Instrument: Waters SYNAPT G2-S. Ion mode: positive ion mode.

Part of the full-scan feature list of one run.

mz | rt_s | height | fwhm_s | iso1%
171.081 | 259 | 1.7e3 | 33 | -
173.096 | 259 | 9.6e2 | 24 | -
189.128 | 259 | 8.9e2 | 37 | -
321.167 | 259 | 6.4e2 | 48 | -
195.138 | 263 | 1.9e3 | 20 | -
451.155 | 263 | 1.8e3 | 15 | -
486.233 | 263 | 1.0e3 | 48 | -
237.044 | 263 | 7.9e2 | 45 | -
244.095 | 263 | 5.5e2 | 57 | -
233.153 | 266 | 2.5e3 | 15 | -
163.076 | 266 | 2.2e3 | 28 | -
309.167 | 266 | 1.8e3 | 20 | -
301.163 | 266 | 1.4e3 | 20 | -
235.092 | 266 | 6.2e2 | 28 | -
454.213 | 266 | 6.0e2 | 25 | -
382.071 | 271 | 3.2e3 | 40 | -
269.123 | 271 | 3.1e3 | 28 | -
147.117 | 271 | 2.9e3 | 20 | -
219.138 | 271 | 2.9e3 | 17 | -
372.161 | 271 | 2.8e3 | 45 | -
223.133 | 271 | 2.8e3 | 17 | -
356.242 | 271 | 2.7e3 | 25 | -
284.071 | 271 | 2.5e3 | 12 | -
163.112 | 271 | 2.4e3 | 25 | -
241.073 | 271 | 2.0e3 | 28 | -
165.128 | 271 | 2.0e3 | 33 | -
175.112 | 271 | 1.8e3 | 32 | -
205.123 | 271 | 1.7e3 | 40 | -
402.090 | 271 | 1.7e3 | 20 | -
407.106 | 271 | 1.5e3 | 32 | -
157.102 | 271 | 1.4e3 | 33 | -
181.123 | 271 | 1.4e3 | 37 | -
187.113 | 271 | 1.3e3 | 37 | -
297.079 | 271 | 1.2e3 | 37 | -
211.133 | 271 | 1.2e3 | 20 | -
159.029 | 271 | 1.2e3 | 33 | -
453.103 | 271 | 9.5e2 | 33 | -
113.940 | 271 | 9.2e2 | 45 | -
159.081 | 271 | 7.2e2 | 28 | -
379.100 | 275 | 2.7e3 | 57 | -
